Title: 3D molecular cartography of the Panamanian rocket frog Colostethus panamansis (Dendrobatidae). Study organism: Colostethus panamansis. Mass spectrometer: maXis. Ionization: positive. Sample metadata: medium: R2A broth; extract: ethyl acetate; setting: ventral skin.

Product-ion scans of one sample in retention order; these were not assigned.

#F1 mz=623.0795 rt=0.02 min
<mz_values>245.936 248.980 269.938 274.931 287.947 289.944 290.927 291.937 309.952 329.957 331.954 351.960 353.957 373.965 391.973 393.972 395.966 413.978 415.973 455.987 457.984 475.995 477.989 478.989 540.007 541.012 558.017 559.018</mz_values>
<intensity_values>34 39 41 44 47 80 56 34 35 47 123 99 48 48 35 252 50 149 135 196 79 228 342 44 1000 130 341 45</intensity_values>

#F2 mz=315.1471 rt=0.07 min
<mz_values>95.088 105.035 106.041 107.088 116.984 149.059 150.062 163.068 166.134 201.929 213.031 215.046 239.977 260.830 260.897 286.867</mz_values>
<intensity_values>55 478 72 55 48 1000 132 51 48 69 61 50 45 50 42 43</intensity_values>

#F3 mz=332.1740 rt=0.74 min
<mz_values>105.034 149.060 150.063 183.916 242.920 300.932 318.868</mz_values>
<intensity_values>313 1000 162 24 27 21 25</intensity_values>

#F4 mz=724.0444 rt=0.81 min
<mz_values>160.995 233.017 246.932 351.959 394.953 500.864 517.999 519.996 540.014 558.391 561.980 582.012 582.065 600.090 602.027 603.036 611.971 620.767 622.032 623.039 637.953 653.116 685.987 687.995 688.031 690.008 690.995 701.968 705.982 706.979 708.012 709.022 710.005 710.749 711.081 717.932</mz_values>
<intensity_values>49 46 74 50 50 49 61 51 89 72 74 88 50 50 672 111 46 49 175 96 47 53 122 46 58 397 168 56 1000 161 508 218 99 51 52 46</intensity_values>

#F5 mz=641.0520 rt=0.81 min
<mz_values>236.916 288.941 300.211 311.006 371.976 418.839 420.250 445.249 478.009 484.831 517.999 533.844 547.482 552.797 573.824 602.020 606.212 618.016 634.223</mz_values>
<intensity_values>236 200 379 346 269 239 221 379 248 266 272 251 257 299 218 1000 218 251 323</intensity_values>

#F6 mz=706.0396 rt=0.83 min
<mz_values>250.944 517.994 538.020 540.001 542.000 562.016 582.013 583.021 602.023 603.027 604.035 622.033 640.016 644.014 657.999 665.969 669.013 670.000 677.988 683.979 685.980 688.007 690.004 691.992 703.986</mz_values>
<intensity_values>28 36 39 79 26 43 181 28 1000 92 30 20 21 33 21 32 25 62 21 22 87 64 211 21 27</intensity_values>

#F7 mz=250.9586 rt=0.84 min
<mz_values>102.973 124.942 130.931 132.910 138.987 140.916 140.977 158.927 160.929 166.952 170.925 170.948 176.938 178.932 178.973 186.921 194.949 195.951 198.937 201.960 203.900 204.933 206.959 212.961 214.917 215.938 216.947 222.943 223.078 224.976 232.926 233.824 233.927 234.961 235.961 240.952</mz_values>
<intensity_values>88 72 92 46 70 212 50 801 50 204 97 105 661 50 71 232 1000 66 237 56 54 111 48 191 190 44 150 309 42 63 245 48 75 560 50 45</intensity_values>

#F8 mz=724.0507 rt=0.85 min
<mz_values>214.914 288.982 380.894 398.873 491.856 492.842 519.997 540.003 541.011 551.016 569.720 582.015 602.023 603.028 622.039 622.089 646.007 658.703 663.993 668.004 678.011 678.763 685.977 686.993 688.017 689.002 690.002 691.010 694.031 703.986 705.984 706.987 708.013 709.017 710.000 710.025</mz_values>
<intensity_values>40 42 47 33 50 46 37 78 48 42 36 165 680 106 96 42 37 36 38 46 40 37 122 33 149 34 183 36 35 50 1000 187 387 129 41 45</intensity_values>

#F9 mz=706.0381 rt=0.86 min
<mz_values>125.992 477.988 518.011 520.003 531.989 535.950 538.002 540.005 542.020 557.962 562.006 571.782 582.022 601.922 602.023 603.027 617.959 620.001 621.985 622.035 628.020 637.977 644.015 645.993 660.026 665.962 670.009 685.969 686.979 687.996 690.004 691.008 692.003 699.019 703.990</mz_values>
<intensity_values>43 39 98 81 24 20 34 71 47 23 43 20 212 32 1000 127 21 25 26 74 21 46 96 29 28 22 46 48 30 61 108 65 25 21 87</intensity_values>

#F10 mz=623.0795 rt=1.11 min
<mz_values>269.939 274.935 287.950 289.944 329.959 331.955 351.960 393.972 411.983 413.979 415.974 455.989 457.984 475.997 477.990 478.992 540.008 541.011 558.018 559.021</mz_values>
<intensity_values>45 46 66 70 48 108 82 251 42 147 144 186 63 254 382 51 1000 119 355 56</intensity_values>

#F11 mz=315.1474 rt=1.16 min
<mz_values>105.034 106.040 132.955 149.060 149.101 150.064 195.030 201.920 202.080 202.946 219.938 235.017 272.991 279.987 287.864</mz_values>
<intensity_values>456 44 41 1000 51 278 57 47 41 44 41 51 43 51 42</intensity_values>

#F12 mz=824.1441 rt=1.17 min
<mz_values>203.055 204.060 221.057 235.947 411.902 447.379 496.862 557.787 622.034 625.264 626.710 644.015 645.022 649.750</mz_values>
<intensity_values>546 49 47 54 41 74 34 47 75 45 41 1000 230 39</intensity_values>

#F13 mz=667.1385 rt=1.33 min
<mz_values>109.025 145.047 147.058 147.125 163.061 163.086 198.968 204.052 245.937 338.156 371.964 386.780 402.857 423.893 434.449 477.992 540.005 558.021 580.313 621.891 622.026 623.045 624.026</mz_values>
<intensity_values>33 56 24 23 57 21 27 27 22 23 25 32 28 22 30 29 139 58 21 22 1000 122 23</intensity_values>

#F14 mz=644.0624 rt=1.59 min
<mz_values>149.055 269.940 273.017 454.279 455.988 470.809 515.935 539.799 581.989 602.028</mz_values>
<intensity_values>1000 226 279 351 236 256 220 266 226 961</intensity_values>

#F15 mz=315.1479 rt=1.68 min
<mz_values>105.033 106.036 107.089 149.060 149.090 150.065 150.971 208.966 212.754 229.043 268.092 271.102</mz_values>
<intensity_values>283 191 39 1000 55 94 44 43 49 52 51 46</intensity_values>

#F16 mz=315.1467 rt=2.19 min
<mz_values>105.035 130.076 137.029 149.061 150.060 151.069 189.164</mz_values>
<intensity_values>526 63 41 1000 134 57 41</intensity_values>

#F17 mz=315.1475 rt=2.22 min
<mz_values>99.088 105.036 106.036 149.060 150.061 216.929 255.877 298.081</mz_values>
<intensity_values>81 774 280 1000 154 57 69 55</intensity_values>

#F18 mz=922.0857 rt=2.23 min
<mz_values>301.858 690.509 735.766 805.705 849.427 863.617 879.870 922.086</mz_values>
<intensity_values>259 316 272 286 248 320 279 1000</intensity_values>

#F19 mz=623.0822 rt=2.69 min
<mz_values>269.938 287.949 289.944 290.927 331.954 351.960 353.954 373.964 393.972 395.967 413.978 415.974 455.987 457.985 475.995 477.990 478.986 540.007 541.010 558.018 559.019</mz_values>
<intensity_values>44 46 65 46 116 85 55 57 245 54 161 120 217 71 219 414 46 1000 108 322 44</intensity_values>

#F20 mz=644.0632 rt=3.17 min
<mz_values>149.061 165.015 369.835 523.930 562.013 569.783 590.679 602.027</mz_values>
<intensity_values>248 285 298 308 225 242 232 1000</intensity_values>

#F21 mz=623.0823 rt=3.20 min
<mz_values>269.937 287.949 289.944 291.941 311.948 331.954 351.960 353.957 373.966 391.977 393.970 413.978 415.972 455.989 457.985 475.994 477.992 478.986 540.007 541.012 558.018 559.023</mz_values>
<intensity_values>43 44 69 42 40 110 110 46 44 39 246 131 126 187 64 226 381 47 1000 126 297 38</intensity_values>

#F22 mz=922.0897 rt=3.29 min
<mz_values>316.809 323.115 622.037 785.741 814.622 873.891</mz_values>
<intensity_values>589 603 1000 486 507 555</intensity_values>

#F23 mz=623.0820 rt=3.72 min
<mz_values>287.948 289.943 290.930 291.939 331.955 351.962 353.956 373.967 393.972 413.977 415.972 455.991 457.981 475.995 477.989 478.988 540.007 541.008 558.019 559.023</mz_values>
<intensity_values>48 62 43 47 106 80 46 58 211 116 139 155 65 224 368 45 1000 120 334 45</intensity_values>

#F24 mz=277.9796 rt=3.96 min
<mz_values>135.085 142.952 198.982 204.942 225.911 226.907 244.923 246.919 262.933 263.935 264.926</mz_values>
<intensity_values>48 73 47 47 50 81 234 66 1000 186 60</intensity_values>

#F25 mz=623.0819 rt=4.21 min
<mz_values>269.937 287.947 289.942 290.928 291.938 329.959 331.954 333.949 351.960 353.958 393.971 395.970 413.978 415.972 455.989 457.982 475.993 477.989 478.988 540.007 541.009 558.017 559.019</mz_values>
<intensity_values>62 43 70 59 45 49 142 43 93 49 237 44 157 158 198 61 225 442 62 1000 122 343 45</intensity_values>

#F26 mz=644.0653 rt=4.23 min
<mz_values>149.058 175.034 312.986 347.016 506.846 591.700</mz_values>
<intensity_values>1000 246 252 230 259 243</intensity_values>

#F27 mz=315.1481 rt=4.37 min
<mz_values>102.967 105.034 106.033 149.060 150.063 183.918 209.115 232.946 258.860 258.933 264.917</mz_values>
<intensity_values>45 551 36 1000 118 34 42 54 39 35 37</intensity_values>

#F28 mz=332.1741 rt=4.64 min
<mz_values>105.036 149.062 150.067 155.088 252.872 268.961 295.889 318.936</mz_values>
<intensity_values>398 1000 127 43 37 21 27 22</intensity_values>

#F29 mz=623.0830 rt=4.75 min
<mz_values>287.949 289.943 329.961 331.954 333.950 351.961 353.957 373.967 393.973 395.969 413.979 415.975 455.988 457.984 475.994 477.991 478.994 540.007 541.011 558.019 559.023</mz_values>
<intensity_values>39 94 39 115 41 76 59 45 243 38 125 155 230 60 209 374 42 1000 119 340 43</intensity_values>

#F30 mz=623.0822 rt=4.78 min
<mz_values>289.943 331.954 351.960 353.956 373.962 393.971 395.968 413.978 415.973 455.989 457.982 475.994 477.990 540.006 541.008 558.017</mz_values>
<intensity_values>62 87 70 49 41 252 41 114 133 206 61 226 425 1000 97 322</intensity_values>

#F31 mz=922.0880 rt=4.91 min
<mz_values>176.036 622.039 622.917 666.862 723.814 752.471 754.612 756.418 789.994 808.471</mz_values>
<intensity_values>337 1000 393 398 474 540 403 536 678 322</intensity_values>

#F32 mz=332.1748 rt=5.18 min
<mz_values>105.034 107.037 149.060 150.065 163.006 211.093 236.909 240.910 258.850 261.960 272.997 277.850 281.063 288.897 295.880</mz_values>
<intensity_values>369 36 1000 174 26 26 30 24 32 22 31 24 43 26 22</intensity_values>

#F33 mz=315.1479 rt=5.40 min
<mz_values>95.048 105.034 149.059 150.064 150.966 171.859 229.023 244.979 268.025 275.896 293.894 305.863</mz_values>
<intensity_values>44 602 1000 115 47 50 51 113 43 50 36 40</intensity_values>

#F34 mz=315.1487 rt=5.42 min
<mz_values>105.034 106.036 149.060 150.062 165.037 185.882 186.940 186.998 188.044 198.989 204.952 208.959 215.029 227.940 244.977 265.186</mz_values>
<intensity_values>283 53 1000 151 50 55 88 48 45 57 55 55 41 39 108 42</intensity_values>

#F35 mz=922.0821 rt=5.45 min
<mz_values>105.035 158.951 175.038 284.875 298.089 677.980 782.957</mz_values>
<intensity_values>318 1000 726 260 339 253 390</intensity_values>

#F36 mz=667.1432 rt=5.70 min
<mz_values>407.958 412.914 440.812 455.977 475.999 477.978 536.907 540.003 558.014 559.028 561.694 602.007 621.481 622.030 623.030</mz_values>
<intensity_values>23 22 21 38 26 27 24 103 26 22 24 23 22 1000 147</intensity_values>

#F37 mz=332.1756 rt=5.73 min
<mz_values>105.033 145.099 149.011 149.061 149.100 150.062 151.067 266.839</mz_values>
<intensity_values>249 30 27 1000 23 120 25 22</intensity_values>

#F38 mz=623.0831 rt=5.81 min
<mz_values>269.938 287.949 289.944 290.927 291.940 329.958 331.954 333.950 351.960 353.956 373.966 393.970 411.981 413.979 415.976 455.988 457.984 475.995 477.991 540.007 541.009 558.019 559.022</mz_values>
<intensity_values>48 42 60 53 41 41 111 48 89 61 42 232 44 176 133 185 58 242 359 1000 97 320 47</intensity_values>

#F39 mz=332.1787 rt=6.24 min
<mz_values>105.033 149.024 149.060 150.061 186.999 242.883 251.891 263.902 266.896 303.183 317.867</mz_values>
<intensity_values>341 37 1000 176 36 29 31 39 34 33 32</intensity_values>

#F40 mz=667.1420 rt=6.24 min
<mz_values>249.964 287.950 351.970 357.774 413.973 415.992 416.037 457.983 475.988 477.994 488.778 540.012 558.019 616.912 621.942 622.028 623.024</mz_values>
<intensity_values>26 31 22 20 39 25 29 51 24 26 24 105 44 22 30 1000 105</intensity_values>
